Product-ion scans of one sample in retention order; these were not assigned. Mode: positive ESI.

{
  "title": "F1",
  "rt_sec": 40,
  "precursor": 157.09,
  "peak_list": [[68.885, 2], [80.917, 4], [82.867, 5], [85.997, 1], [93.083, 2], [96.901, 10], [99.019, 2], [99.892, 1], [100.919, 2], [110.862, 13], [111.941, 3], [112.898, 5], [113.966, 4], [114.957, 11], [115.963, 6], [120.997, 7], [124.868, 8], [127.036, 2], [136.008, 2], [139.033, 100], [139.932, 6], [142.187, 1]]
}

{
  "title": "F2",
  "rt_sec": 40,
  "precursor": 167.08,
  "peak_list": [[58.927, 1], [81.102, 1], [85.035, 1], [95.028, 3], [97.135, 3], [98.034, 2], [107.030, 4], [108.062, 2], [109.047, 2], [110.955, 75], [120.974, 10], [123.009, 5], [124.023, 5], [124.906, 100], [125.843, 54], [134.887, 2], [137.157, 2], [138.007, 2], [138.914, 16], [140.101, 14], [149.004, 45], [149.994, 15]]
}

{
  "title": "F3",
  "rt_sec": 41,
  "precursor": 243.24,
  "peak_list": [[167.107, 4], [169.063, 3], [171.203, 4], [173.061, 5], [180.778, 3], [183.188, 9], [185.169, 4], [187.168, 4], [197.046, 22], [198.109, 33], [198.861, 10], [200.138, 6], [201.076, 12], [201.954, 19], [207.043, 11], [210.921, 6], [215.076, 13], [216.247, 4], [225.039, 100], [226.077, 11], [226.850, 5], [229.190, 4]]
}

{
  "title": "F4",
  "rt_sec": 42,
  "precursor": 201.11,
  "peak_list": [[111.006, 7], [114.109, 2], [126.995, 2], [128.909, 52], [136.900, 2], [139.049, 2], [141.065, 4], [142.113, 3], [145.081, 3], [147.014, 4], [154.966, 7], [156.079, 5], [156.962, 9], [158.084, 2], [158.993, 8], [159.986, 37], [165.033, 12], [168.947, 7], [173.005, 9], [180.018, 2], [182.984, 100], [184.027, 8]]
}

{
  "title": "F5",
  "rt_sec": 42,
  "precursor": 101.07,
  "peak_list": [[54.953, 4], [55.976, 22], [56.971, 5], [58.896, 100], [68.013, 11], [72.066, 16], [72.912, 20], [73.917, 39]]
}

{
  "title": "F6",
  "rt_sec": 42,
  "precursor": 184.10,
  "peak_list": [[95.981, 2], [97.943, 2], [102.085, 3], [109.942, 8], [112.057, 14], [113.996, 6], [121.008, 2], [123.976, 29], [125.010, 9], [128.073, 4], [135.987, 2], [137.925, 11], [138.972, 5], [139.944, 6], [141.888, 100], [142.877, 36], [147.901, 3], [152.021, 6], [156.157, 12], [166.022, 70], [166.910, 6], [169.142, 2]]
}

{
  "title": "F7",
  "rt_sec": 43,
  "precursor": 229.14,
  "peak_list": [[82.983, 2], [101.075, 1], [111.030, 2], [128.949, 16], [146.940, 19], [150.997, 2], [154.901, 2], [169.059, 6], [170.008, 6], [173.070, 2], [182.999, 8], [184.008, 1], [184.938, 2], [186.986, 8], [187.908, 11], [192.977, 9], [197.030, 4], [201.073, 12], [201.927, 2], [211.011, 100], [212.044, 3], [214.015, 3]]
}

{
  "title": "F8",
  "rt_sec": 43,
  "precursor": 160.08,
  "peak_list": [[75.909, 1], [85.896, 2], [95.973, 3], [96.931, 4], [98.012, 13], [99.909, 17], [101.985, 3], [103.993, 2], [111.952, 7], [113.957, 12], [114.923, 3], [115.901, 8], [118.097, 16], [118.905, 6], [123.905, 4], [127.976, 4], [129.074, 3], [132.080, 15], [133.004, 2], [141.955, 100], [143.059, 10], [151.148, 4]]
}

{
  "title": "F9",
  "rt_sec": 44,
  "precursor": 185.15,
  "peak_list": [[71.035, 4], [82.939, 4], [85.012, 3], [96.958, 4], [107.100, 3], [109.045, 3], [113.062, 3], [123.054, 3], [125.014, 11], [126.095, 2], [138.938, 11], [140.993, 7], [141.938, 3], [142.991, 17], [143.837, 15], [149.094, 40], [153.039, 8], [157.030, 6], [161.976, 2], [167.063, 100], [168.001, 10], [170.141, 3]]
}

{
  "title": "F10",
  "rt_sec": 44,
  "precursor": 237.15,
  "peak_list": [[111.003, 4], [134.876, 5], [136.956, 7], [151.097, 4], [159.059, 7], [163.118, 4], [165.076, 4], [173.005, 6], [175.220, 4], [177.033, 25], [177.972, 13], [179.075, 9], [181.168, 8], [190.972, 23], [193.129, 13], [195.041, 26], [195.991, 10], [204.992, 10], [209.164, 37], [219.003, 100], [220.170, 7], [227.999, 3]]
}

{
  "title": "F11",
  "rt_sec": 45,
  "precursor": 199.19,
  "peak_list": [[83.049, 5], [84.872, 6], [94.986, 6], [96.998, 5], [98.004, 5], [107.144, 4], [108.028, 6], [110.986, 7], [121.058, 5], [125.088, 5], [127.049, 5], [134.915, 5], [139.161, 6], [153.097, 14], [155.038, 10], [156.932, 9], [157.919, 44], [163.162, 34], [166.934, 9], [171.052, 9], [181.032, 100], [182.067, 9]]
}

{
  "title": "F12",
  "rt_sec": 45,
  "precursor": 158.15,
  "peak_list": [[55.932, 1], [59.910, 4], [86.123, 3], [88.067, 9], [96.898, 2], [97.975, 8], [98.963, 5], [99.957, 5], [100.959, 2], [102.007, 100], [106.855, 38], [112.035, 11], [112.983, 3], [113.949, 8], [115.941, 22], [126.064, 5], [130.042, 9], [139.933, 52], [141.022, 11]]
}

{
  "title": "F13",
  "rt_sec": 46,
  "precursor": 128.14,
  "peak_list": [[59.007, 2], [72.028, 9], [81.928, 3], [82.973, 19], [83.919, 5], [84.891, 3], [86.945, 2], [96.045, 1], [98.033, 4], [98.948, 2], [99.919, 19], [101.005, 12], [109.963, 33], [110.925, 100], [112.943, 1]]
}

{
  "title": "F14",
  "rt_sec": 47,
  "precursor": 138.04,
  "peak_list": [[69.025, 9], [71.923, 2], [81.958, 7], [94.917, 3], [95.920, 100], [97.987, 3], [107.962, 3], [109.922, 33], [110.970, 7], [119.948, 32], [120.929, 12], [126.127, 3]]
}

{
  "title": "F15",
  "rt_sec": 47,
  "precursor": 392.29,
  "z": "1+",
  "peak_list": [[148.998, 100], [149.939, 42], [167.032, 7], [168.140, 6], [197.028, 3], [234.212, 5], [260.854, 5], [267.029, 4], [278.724, 7], [279.240, 2], [280.075, 11], [319.960, 3], [329.204, 2], [331.723, 8], [345.923, 6], [347.135, 5], [348.130, 2], [353.749, 6], [356.907, 5], [359.729, 11], [374.127, 40], [375.336, 2]]
}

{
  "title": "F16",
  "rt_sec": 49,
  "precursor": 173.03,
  "peak_list": [[59.897, 1], [89.894, 2], [112.903, 6], [115.960, 5], [116.973, 2], [127.004, 3], [128.868, 1], [130.052, 15], [130.999, 3], [131.833, 100], [141.007, 3], [145.056, 3], [149.854, 2], [154.956, 20], [156.030, 3], [158.140, 2]]
}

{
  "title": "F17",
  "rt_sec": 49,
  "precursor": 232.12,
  "peak_list": [[119.019, 4], [125.893, 6], [127.910, 7], [138.017, 6], [149.999, 5], [160.010, 4], [167.971, 27], [170.077, 5], [176.083, 5], [185.970, 6], [187.207, 11], [188.222, 12], [190.072, 20], [191.031, 6], [195.891, 13], [200.065, 33], [201.068, 9], [203.161, 6], [204.140, 22], [214.038, 100], [214.973, 17], [216.933, 6]]
}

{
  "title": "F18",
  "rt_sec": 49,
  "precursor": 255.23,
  "peak_list": [[88.066, 4], [148.177, 6], [148.957, 5], [162.935, 5], [166.963, 4], [169.000, 5], [171.119, 5], [191.189, 5], [193.167, 4], [194.959, 7], [196.086, 9], [197.000, 4], [199.040, 8], [209.044, 12], [209.970, 11], [212.921, 13], [213.891, 10], [219.099, 11], [223.132, 11], [227.146, 12], [237.064, 100], [238.019, 16]]
}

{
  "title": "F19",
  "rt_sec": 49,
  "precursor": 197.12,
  "peak_list": [[94.978, 3], [105.059, 5], [107.004, 3], [109.002, 4], [112.913, 4], [123.110, 3], [125.060, 5], [126.011, 3], [135.168, 9], [136.998, 18], [138.088, 4], [151.019, 15], [153.032, 7], [153.977, 6], [154.987, 41], [155.897, 5], [160.956, 22], [165.106, 4], [169.013, 18], [178.144, 5], [179.022, 100], [179.975, 12]]
}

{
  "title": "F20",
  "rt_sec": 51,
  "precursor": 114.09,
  "peak_list": [[55.918, 4], [59.974, 1], [68.952, 4], [69.990, 2], [71.919, 12], [72.902, 100], [79.025, 14], [82.081, 3], [85.972, 16], [86.947, 15], [95.910, 55], [96.941, 27], [98.873, 1]]
}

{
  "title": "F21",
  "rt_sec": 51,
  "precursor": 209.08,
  "peak_list": [[107.072, 4], [121.012, 4], [125.081, 9], [135.043, 4], [147.106, 7], [149.093, 17], [149.948, 8], [151.147, 8], [153.122, 8], [163.132, 21], [164.142, 9], [165.101, 5], [165.998, 5], [167.059, 29], [168.031, 7], [173.146, 4], [177.086, 5], [181.028, 27], [191.116, 100], [192.131, 8], [193.114, 8], [194.154, 6]]
}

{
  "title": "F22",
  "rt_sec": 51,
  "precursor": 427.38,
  "peak_list": [[129.057, 3], [146.965, 10], [240.869, 2], [245.046, 8], [268.957, 100], [279.277, 3], [283.121, 2], [286.934, 47], [293.847, 18], [329.115, 2], [338.953, 4], [367.321, 11], [369.071, 6], [371.371, 4], [384.206, 2], [385.904, 4], [386.765, 6], [398.952, 2], [408.990, 16], [409.721, 13]]
}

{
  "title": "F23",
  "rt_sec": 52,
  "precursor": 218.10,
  "peak_list": [[125.912, 24], [136.086, 3], [137.952, 16], [139.921, 3], [143.963, 2], [156.091, 7], [158.121, 4], [159.020, 4], [162.837, 2], [167.989, 100], [172.147, 7], [173.137, 3], [174.042, 13], [175.152, 5], [176.066, 10], [176.857, 32], [182.165, 5], [185.960, 54], [190.038, 19], [199.212, 2], [200.073, 62], [200.894, 11]]
}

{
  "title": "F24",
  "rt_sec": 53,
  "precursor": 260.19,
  "peak_list": [[147.865, 4], [156.083, 100], [160.169, 4], [168.147, 5], [186.078, 3], [188.054, 3], [200.069, 10], [201.217, 4], [201.941, 3], [214.154, 11], [215.247, 10], [215.999, 3], [218.102, 75], [218.931, 16], [224.084, 10], [228.050, 8], [230.118, 4], [231.190, 3], [232.070, 15], [233.213, 6], [242.023, 56], [242.810, 9]]
}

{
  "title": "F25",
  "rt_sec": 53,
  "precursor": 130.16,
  "peak_list": [[56.943, 19], [59.958, 2], [71.900, 7], [73.922, 100], [84.905, 4], [85.958, 3], [87.056, 6], [87.898, 46], [97.995, 2], [101.941, 20], [111.988, 28], [113.013, 31]]
}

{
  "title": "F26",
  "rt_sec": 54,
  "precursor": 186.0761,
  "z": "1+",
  "peak_list": [[59.917, 2], [96.028, 1], [98.033, 2], [108.898, 2], [114.016, 3], [123.876, 1], [124.946, 1], [125.882, 21], [126.966, 9], [127.864, 1], [130.051, 3], [137.950, 10], [139.928, 7], [142.004, 11], [143.982, 32], [145.052, 3], [150.040, 2], [154.029, 3], [155.995, 3], [158.036, 2], [167.962, 100], [168.973, 7]]
}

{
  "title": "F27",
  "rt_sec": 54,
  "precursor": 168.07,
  "peak_list": [[83.071, 1], [83.973, 2], [95.983, 1], [98.058, 6], [108.025, 3], [108.994, 3], [110.007, 2], [111.102, 1], [112.021, 3], [122.021, 4], [123.999, 8], [125.007, 2], [125.935, 100], [126.879, 6], [138.023, 8], [140.025, 10], [141.040, 1], [149.943, 50], [151.041, 7]]
}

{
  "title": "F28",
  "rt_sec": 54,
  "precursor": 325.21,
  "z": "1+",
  "peak_list": [[187.064, 2], [213.114, 3], [253.226, 1], [268.150, 25], [269.054, 100], [279.249, 6], [282.990, 2], [289.164, 4], [293.193, 1], [297.189, 2], [307.119, 16]]
}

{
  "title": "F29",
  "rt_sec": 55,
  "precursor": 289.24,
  "peak_list": [[144.153, 5], [148.133, 8], [178.844, 9], [192.848, 5], [201.195, 9], [211.072, 10], [215.143, 18], [217.229, 8], [218.970, 5], [224.940, 16], [226.894, 6], [229.243, 20], [230.119, 9], [242.954, 44], [244.141, 7], [247.137, 19], [247.814, 10], [253.124, 24], [261.055, 16], [262.186, 10], [271.100, 100], [272.186, 39]]
}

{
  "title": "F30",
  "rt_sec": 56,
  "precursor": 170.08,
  "peak_list": [[82.087, 3], [83.102, 3], [84.050, 2], [86.040, 3], [88.048, 3], [97.973, 5], [109.002, 2], [109.927, 25], [110.924, 14], [111.933, 6], [123.988, 14], [125.002, 2], [125.968, 10], [127.074, 2], [127.962, 92], [128.937, 3], [133.996, 2], [137.918, 6], [141.923, 19], [143.059, 3], [151.971, 100], [152.968, 12]]
}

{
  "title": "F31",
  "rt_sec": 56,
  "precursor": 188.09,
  "peak_list": [[84.045, 2], [86.081, 3], [98.956, 4], [101.970, 2], [110.041, 7], [110.856, 6], [114.946, 5], [126.032, 55], [128.034, 14], [129.059, 6], [132.048, 3], [141.931, 37], [144.063, 6], [146.086, 20], [146.961, 12], [152.065, 5], [155.921, 6], [158.096, 3], [160.157, 18], [161.076, 6], [169.994, 100], [171.021, 25]]
}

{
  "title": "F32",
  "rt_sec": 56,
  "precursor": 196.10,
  "peak_list": [[82.949, 6], [90.023, 5], [95.129, 8], [114.070, 5], [119.072, 5], [124.110, 5], [126.098, 13], [136.027, 16], [140.108, 10], [150.080, 17], [151.089, 8], [152.055, 9], [153.044, 26], [153.982, 81], [154.903, 74], [160.874, 10], [163.996, 16], [164.976, 9], [166.086, 8], [177.189, 6], [178.015, 100], [179.061, 45]]
}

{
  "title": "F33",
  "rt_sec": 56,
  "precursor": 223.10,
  "peak_list": [[87.994, 7], [115.944, 16], [117.057, 4], [129.884, 14], [130.995, 11], [134.958, 6], [144.104, 4], [147.932, 25], [148.975, 13], [163.059, 52], [165.133, 4], [167.211, 4], [177.014, 44], [179.123, 8], [181.025, 18], [181.973, 4], [187.025, 4], [194.042, 5], [195.132, 20], [204.053, 18], [205.031, 100], [207.124, 14]]
}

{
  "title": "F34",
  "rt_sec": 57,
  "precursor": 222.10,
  "peak_list": [[73.007, 3], [87.931, 21], [97.995, 9], [102.094, 4], [104.962, 2], [115.991, 25], [129.934, 38], [144.097, 8], [148.043, 81], [149.111, 3], [157.979, 3], [162.017, 6], [176.053, 3], [178.064, 3], [179.018, 6], [180.000, 9], [180.964, 3], [190.077, 3], [194.119, 7], [204.014, 100], [205.178, 9], [207.107, 6]]
}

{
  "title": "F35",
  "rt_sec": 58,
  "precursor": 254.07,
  "peak_list": [[87.949, 100], [102.014, 33], [114.010, 7], [116.047, 24], [130.101, 50], [138.895, 8], [144.041, 8], [147.966, 92], [161.952, 78], [170.146, 28], [176.173, 6], [180.051, 57], [188.179, 10], [207.976, 10], [209.141, 15], [210.157, 7], [211.838, 12], [225.025, 7], [225.943, 24], [235.041, 25], [236.025, 78], [237.089, 19]]
}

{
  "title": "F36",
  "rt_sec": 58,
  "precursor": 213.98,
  "peak_list": [[85.952, 5], [95.109, 8], [99.013, 8], [110.971, 11], [125.125, 5], [127.891, 31], [151.975, 7], [154.137, 17], [155.080, 8], [157.928, 49], [168.049, 24], [168.966, 14], [170.129, 7], [172.026, 26], [172.926, 64], [177.151, 10], [178.086, 6], [185.133, 6], [186.102, 11], [195.109, 42], [196.066, 100], [197.075, 10]]
}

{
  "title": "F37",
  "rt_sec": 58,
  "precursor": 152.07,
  "peak_list": [[59.063, 2], [70.073, 3], [82.078, 1], [82.871, 29], [96.053, 6], [106.112, 3], [107.068, 1], [109.089, 9], [109.911, 100], [110.982, 17], [112.010, 3], [123.928, 14], [125.113, 9], [133.969, 32], [135.048, 17]]
}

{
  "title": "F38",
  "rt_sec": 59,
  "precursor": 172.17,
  "peak_list": [[59.914, 6], [85.955, 5], [87.864, 7], [89.018, 9], [89.940, 7], [111.000, 3], [112.031, 10], [113.020, 6], [114.061, 3], [116.036, 37], [125.987, 17], [126.946, 3], [128.130, 3], [128.965, 5], [130.033, 100], [130.873, 12], [136.083, 6], [140.053, 6], [143.984, 17], [145.027, 4], [153.961, 62], [154.944, 29]]
}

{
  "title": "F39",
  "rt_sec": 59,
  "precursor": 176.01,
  "peak_list": [[88.088, 8], [88.934, 17], [100.978, 5], [102.923, 6], [104.012, 4], [109.119, 5], [117.981, 4], [118.936, 7], [120.113, 5], [128.947, 5], [129.939, 42], [131.053, 5], [132.156, 11], [134.073, 45], [134.972, 19], [140.097, 9], [143.886, 5], [146.037, 4], [147.168, 6], [147.996, 69], [157.888, 100], [159.098, 33]]
}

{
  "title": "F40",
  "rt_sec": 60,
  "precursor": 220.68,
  "peak_list": [[114.014, 10], [135.038, 11], [136.055, 9], [138.052, 8], [139.134, 11], [147.135, 9], [159.906, 15], [160.993, 15], [164.112, 8], [165.023, 13], [174.019, 14], [175.107, 33], [176.151, 14], [177.218, 24], [178.040, 48], [179.130, 42], [187.070, 11], [192.038, 36], [193.132, 24], [202.041, 89], [202.985, 100], [203.924, 9]]
}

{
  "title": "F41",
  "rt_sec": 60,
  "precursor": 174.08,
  "peak_list": [[95.983, 3], [97.969, 4], [98.976, 5], [100.022, 5], [101.947, 5], [111.915, 6], [113.039, 9], [113.991, 11], [114.861, 3], [116.130, 8], [117.021, 5], [125.969, 6], [127.989, 16], [130.039, 3], [131.063, 11], [131.898, 26], [132.931, 14], [138.067, 7], [142.046, 11], [146.099, 13], [155.980, 100], [156.934, 62]]
}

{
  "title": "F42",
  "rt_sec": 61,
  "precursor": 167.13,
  "peak_list": [[81.094, 3], [83.069, 1], [84.029, 3], [85.029, 2], [94.979, 2], [96.966, 3], [104.926, 1], [106.978, 8], [109.113, 7], [109.931, 1], [111.008, 100], [121.069, 10], [123.133, 4], [124.070, 6], [125.028, 92], [125.909, 38], [131.049, 2], [135.086, 2], [138.962, 21], [140.002, 16], [148.933, 56], [150.013, 16]]
}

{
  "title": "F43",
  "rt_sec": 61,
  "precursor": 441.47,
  "peak_list": [[147.083, 3], [205.204, 18], [242.235, 13], [269.282, 33], [283.078, 52], [287.215, 4], [379.115, 13], [394.460, 12], [396.166, 49], [423.258, 100], [425.049, 6]]
}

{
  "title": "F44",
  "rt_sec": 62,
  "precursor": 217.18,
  "peak_list": [[126.880, 5], [130.963, 5], [139.119, 5], [144.991, 5], [145.919, 5], [155.001, 46], [156.913, 13], [158.108, 5], [161.087, 17], [162.111, 6], [171.109, 28], [173.115, 42], [174.067, 14], [175.135, 47], [176.106, 22], [181.208, 11], [181.992, 5], [189.075, 42], [189.978, 10], [199.055, 100], [200.080, 23], [202.193, 9]]
}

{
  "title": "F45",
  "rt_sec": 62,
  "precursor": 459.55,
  "peak_list": [[230.122, 17], [232.159, 24], [369.902, 36], [371.034, 19], [401.068, 68], [428.421, 27], [429.083, 4], [441.507, 66], [442.372, 100], [450.787, 30]]
}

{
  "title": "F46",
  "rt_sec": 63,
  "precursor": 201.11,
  "peak_list": [[111.019, 11], [113.021, 4], [117.920, 3], [128.902, 47], [131.119, 3], [140.992, 7], [142.089, 4], [143.003, 3], [146.974, 8], [155.079, 10], [155.981, 3], [157.017, 3], [159.077, 4], [160.001, 18], [165.004, 4], [168.034, 4], [169.165, 4], [170.831, 2], [173.008, 11], [174.177, 2], [183.031, 100], [184.155, 4]]
}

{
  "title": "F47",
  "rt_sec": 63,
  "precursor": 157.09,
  "peak_list": [[68.916, 3], [74.888, 1], [82.932, 3], [93.049, 2], [94.914, 2], [96.102, 2], [96.953, 11], [99.065, 2], [101.023, 1], [110.941, 17], [111.883, 2], [112.987, 7], [113.905, 4], [114.937, 8], [115.947, 4], [120.971, 5], [125.058, 3], [129.075, 6], [130.126, 1], [139.002, 100], [139.988, 6], [142.007, 2]]
}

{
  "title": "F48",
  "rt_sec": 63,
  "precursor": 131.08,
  "peak_list": [[68.916, 1], [69.917, 2], [70.954, 1], [72.022, 7], [73.967, 16], [74.995, 11], [84.883, 78], [86.046, 15], [86.883, 19], [87.897, 2], [88.884, 8], [89.924, 88], [101.029, 10], [102.015, 2], [107.954, 2], [109.963, 7], [112.977, 100], [113.929, 89]]
}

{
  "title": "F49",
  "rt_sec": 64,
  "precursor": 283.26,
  "peak_list": [[135.053, 7], [151.115, 4], [177.111, 5], [191.120, 4], [194.168, 4], [195.046, 5], [212.841, 10], [223.217, 15], [227.235, 4], [228.834, 4], [236.074, 4], [237.150, 22], [238.074, 4], [240.205, 5], [241.108, 9], [247.247, 9], [250.765, 4], [255.125, 10], [265.121, 100], [265.942, 15], [266.834, 7], [268.087, 7]]
}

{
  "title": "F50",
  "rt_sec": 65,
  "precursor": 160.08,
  "peak_list": [[59.944, 2], [83.890, 3], [85.066, 2], [86.950, 2], [89.056, 1], [99.967, 18], [101.031, 4], [103.002, 6], [104.016, 2], [112.040, 2], [114.061, 9], [116.086, 7], [116.877, 4], [117.996, 2], [118.909, 11], [125.106, 5], [127.959, 11], [132.163, 7], [142.070, 100], [142.969, 9], [147.928, 15], [160.082, 68]]
}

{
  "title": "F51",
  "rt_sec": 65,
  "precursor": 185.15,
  "peak_list": [[59.909, 4], [70.935, 4], [82.943, 3], [85.059, 2], [92.990, 3], [99.054, 2], [107.040, 2], [111.018, 2], [120.954, 4], [124.912, 3], [138.953, 29], [141.060, 12], [143.001, 12], [143.867, 44], [149.026, 30], [152.987, 6], [154.988, 2], [157.027, 10], [164.020, 4], [166.970, 100], [168.051, 4], [176.088, 5]]
}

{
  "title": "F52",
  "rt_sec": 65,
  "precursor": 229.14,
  "peak_list": [[111.080, 3], [128.948, 18], [140.972, 8], [144.930, 2], [146.953, 21], [154.961, 2], [156.913, 2], [168.795, 3], [170.080, 6], [181.185, 2], [182.914, 19], [185.092, 5], [186.928, 21], [187.912, 30], [193.137, 10], [200.982, 16], [204.927, 2], [208.038, 4], [209.105, 3], [211.060, 100], [212.189, 4], [214.009, 2]]
}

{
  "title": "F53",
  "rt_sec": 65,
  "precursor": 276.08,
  "peak_list": [[139.987, 4], [191.052, 3], [192.096, 3], [198.873, 4], [203.188, 4], [204.063, 5], [205.228, 4], [213.099, 4], [217.997, 9], [230.201, 21], [231.165, 3], [232.128, 5], [233.080, 9], [234.038, 42], [234.936, 65], [244.212, 6], [248.187, 17], [253.205, 3], [254.096, 3], [258.075, 100], [258.991, 10], [263.860, 5]]
}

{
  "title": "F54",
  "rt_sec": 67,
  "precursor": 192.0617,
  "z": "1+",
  "peak_list": [[118.946, 39], [136.045, 3], [145.933, 4], [148.150, 3], [149.901, 22], [150.911, 100], [153.892, 1], [156.121, 20], [164.000, 26], [164.874, 4], [168.933, 5], [172.071, 1], [173.987, 24], [175.203, 2], [177.123, 4], [180.207, 3], [183.005, 3]]
}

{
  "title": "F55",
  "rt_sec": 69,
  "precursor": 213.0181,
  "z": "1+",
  "peak_list": [[95.073, 4], [108.913, 6], [127.020, 7], [127.923, 3], [140.933, 3], [149.172, 5], [153.124, 7], [154.983, 10], [157.026, 5], [166.160, 3], [166.858, 100], [168.081, 4], [168.854, 35], [169.998, 6], [170.966, 9], [171.980, 24], [182.887, 4], [185.061, 29], [194.189, 7], [195.045, 70], [196.180, 6], [213.016, 25]]
}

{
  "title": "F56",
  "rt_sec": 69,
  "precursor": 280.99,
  "peak_list": [[177.956, 1], [179.109, 2], [207.089, 2], [220.181, 2], [221.082, 2], [222.203, 2], [231.174, 1], [234.057, 3], [234.979, 14], [236.966, 7], [238.046, 2], [239.022, 8], [239.808, 100], [244.227, 1], [245.029, 2], [251.063, 3], [253.132, 5], [257.085, 3], [257.824, 3], [262.080, 5], [263.080, 25], [265.106, 2]]
}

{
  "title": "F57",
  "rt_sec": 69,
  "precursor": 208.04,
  "peak_list": [[111.990, 5], [135.022, 7], [148.084, 7], [150.037, 7], [151.982, 6], [162.082, 37], [163.126, 7], [164.049, 37], [165.062, 8], [166.032, 27], [166.937, 88], [175.959, 6], [177.975, 8], [179.987, 20], [180.941, 11], [184.892, 33], [186.911, 26], [187.999, 6], [189.978, 100], [191.091, 12], [195.860, 5], [205.789, 5]]
}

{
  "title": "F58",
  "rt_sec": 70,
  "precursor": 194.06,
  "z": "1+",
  "peak_list": [[122.972, 2], [124.034, 1], [132.915, 1], [135.029, 1], [138.048, 1], [147.978, 2], [149.897, 3], [150.991, 2], [151.906, 17], [152.890, 100], [163.901, 1], [165.971, 5], [167.044, 2], [171.804, 2], [172.908, 12], [174.042, 1], [174.936, 1], [176.036, 18], [177.099, 2], [185.082, 2]]
}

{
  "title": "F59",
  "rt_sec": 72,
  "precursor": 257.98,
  "peak_list": [[164.174, 2], [184.019, 2], [196.933, 2], [198.010, 2], [198.929, 23], [200.925, 2], [211.029, 6], [211.941, 5], [214.229, 5], [214.995, 9], [215.903, 18], [216.861, 100], [221.235, 4], [223.236, 2], [229.150, 7], [230.079, 8], [234.901, 24], [237.255, 2], [239.085, 14], [239.932, 43], [241.217, 2], [248.162, 2]]
}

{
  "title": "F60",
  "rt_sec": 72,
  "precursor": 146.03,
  "peak_list": [[55.964, 5], [72.031, 9], [73.987, 17], [87.966, 6], [99.899, 15], [103.935, 23], [104.941, 59], [105.934, 22], [109.853, 32], [118.029, 9], [120.038, 7], [125.084, 100], [128.010, 12], [134.152, 86], [137.041, 10]]
}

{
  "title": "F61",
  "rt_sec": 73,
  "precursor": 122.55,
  "peak_list": [[79.035, 7], [80.964, 14], [94.027, 100], [96.033, 8], [104.953, 14], [105.877, 19], [112.993, 45], [118.083, 4]]
}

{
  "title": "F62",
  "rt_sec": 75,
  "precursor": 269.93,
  "peak_list": [[168.882, 1], [197.060, 2], [198.033, 1], [210.212, 2], [211.116, 2], [212.133, 1], [223.013, 5], [223.839, 100], [225.146, 2], [226.058, 2], [226.984, 6], [227.893, 2], [228.902, 20], [232.985, 1], [233.968, 1], [237.150, 1], [240.935, 2], [241.793, 17], [251.117, 10], [252.050, 6]]
}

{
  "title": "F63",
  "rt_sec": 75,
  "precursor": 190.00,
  "peak_list": [[85.970, 7], [94.950, 2], [108.118, 2], [108.886, 2], [117.134, 2], [122.116, 4], [132.033, 4], [133.903, 7], [137.076, 3], [144.026, 46], [146.109, 30], [148.195, 35], [148.965, 66], [158.180, 12], [159.991, 6], [161.041, 3], [162.063, 43], [163.053, 21], [166.823, 21], [170.805, 5], [172.103, 100], [172.993, 38]]
}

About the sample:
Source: Spheciospongia vesparium
MS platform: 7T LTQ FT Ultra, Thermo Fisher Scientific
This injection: treatment: exhalent seawater; material: seawater dissolved organic matter extract; setting: near-shore hard bottom reef; method: reverse phase LC, positive ESI, FT-ICR
Project: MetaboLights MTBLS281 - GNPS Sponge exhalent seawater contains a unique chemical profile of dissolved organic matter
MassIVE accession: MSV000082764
